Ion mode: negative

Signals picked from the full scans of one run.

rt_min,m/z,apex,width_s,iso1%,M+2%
1.73,246.849,2.4e1,9,-,-
1.75,242.857,3.0e1,10,-,-
1.77,220.817,1.8e1,6,-,-
1.79,163.884,1.6e1,8,-,-
1.79,166.888,1.5e1,10,-,-
1.80,137.002,2.9e1,39,-,-
1.84,479.943,2.4e1,6,-,-
1.84,243.852,2.0e1,18,-,-
1.84,639.820,1.8e1,9,-,-
1.87,102.930,1.2e1,6,-,-
1.89,392.806,2.1e1,7,-,-
1.89,248.852,1.5e1,7,-,-
1.89,101.964,1.5e1,14,-,-
1.90,237.862,2.0e1,8,-,-
1.90,188.880,1.9e1,6,-,-
1.90,148.896,1.7e1,7,-,-
1.92,144.888,2.9e1,8,-,-
1.92,490.795,1.8e1,7,-,-
1.94,187.886,1.7e1,10,-,-
1.96,300.779,3.7e1,7,-,-
1.96,310.779,2.8e1,9,-,-
1.96,394.819,1.6e1,12,-,-
1.97,242.857,3.1e1,19,-,-
1.97,270.853,1.8e1,8,-,-
1.99,148.899,1.2e1,7,-,-
2.01,574.819,2.4e1,5,-,-
2.02,163.887,1.9e1,12,-,-
2.04,247.933,2.7e1,16,-,-
2.04,143.894,2.4e1,15,-,-
2.07,360.708,2.1e1,12,-,-
2.07,429.782,1.8e1,11,-,-
2.07,270.857,1.6e1,6,-,-
2.09,310.772,3.8e1,13,-,-
2.09,299.782,2.4e1,10,-,-
2.09,369.712,1.1e1,5,-,-
2.13,611.120,1.3e1,11,-,-
2.14,466.130,2.6e1,6,-,-
2.14,390.811,1.7e1,9,-,-
2.14,188.876,1.1e1,10,-,-
2.18,571.825,2.8e1,11,-,-
2.18,509.606,1.1e1,7,-,-
2.19,298.780,2.5e1,10,-,-
2.19,148.891,1.4e1,7,-,-
2.23,163.885,2.1e1,22,-,-
2.24,143.890,2.0e1,18,-,-
2.28,429.785,2.1e1,10,-,-
2.30,362.710,2.7e1,7,-,-
2.30,270.852,1.6e1,9,-,-
2.31,306.064,3.4e1,14,-,-
2.31,365.722,2.5e1,10,-,-
2.31,401.795,1.4e1,10,-,-
2.31,188.882,1.4e1,5,-,-
2.31,216.820,1.2e1,9,-,-
2.33,299.778,2.7e1,20,-,-
2.33,140.893,1.8e1,7,-,-
2.36,242.860,3.0e1,8,-,-
2.36,298.785,2.9e1,5,-,-
2.36,310.770,2.9e1,13,-,-
2.36,360.713,1.9e1,10,-,-
2.40,310.774,3.1e1,31,-,-
2.41,239.862,1.8e1,5,-,-
2.43,556.834,3.2e1,11,-,-
2.45,144.892,2.4e1,56,-,-
2.45,148.895,1.4e1,12,-,-
2.48,533.884,2.6e1,10,-,-
2.48,140.894,2.3e1,46,-,-
2.48,101.964,1.4e1,12,-,-
2.50,366.724,2.2e1,6,-,-
2.50,145.893,1.5e1,22,-,-
2.52,146.894,2.7e1,24,-,-
2.52,187.882,1.2e1,7,-,-
2.52,189.880,1.2e1,7,-,-
2.53,242.855,3.4e1,16,-,-
2.53,137.003,3.2e1,45,-,-
2.55,143.892,2.5e1,17,-,-
2.55,676.801,1.9e1,7,-,-
2.57,102.932,1.4e1,8,-,-
2.67,477.020,3.1e1,4,-,-
2.67,142.890,1.8e1,12,-,-
2.74,361.702,2.1e1,10,-,-
2.74,246.852,1.8e1,7,-,-
2.82,344.840,2.2e1,9,-,-
2.84,242.859,3.0e1,7,-,-
2.84,363.703,2.8e1,6,-,-
2.84,270.855,2.3e1,21,-,-
2.86,429.790,2.4e1,6,-,-
2.86,102.931,1.3e1,10,-,-
2.86,357.703,1.3e1,8,-,-
2.87,301.780,3.8e1,8,-,-
2.87,310.770,3.5e1,8,-,-
2.87,299.777,2.8e1,23,-,-
2.87,188.880,1.7e1,15,-,-
2.89,312.773,2.1e1,9,-,-
2.89,217.821,1.7e1,18,-,-
2.89,216.820,1.5e1,9,-,-
2.91,250.935,3.7e1,10,-,-
2.91,479.684,2.1e1,11,-,-
2.91,392.808,1.9e1,16,-,-
2.91,222.819,1.6e1,7,-,-
2.92,325.087,3.0e1,5,-,-
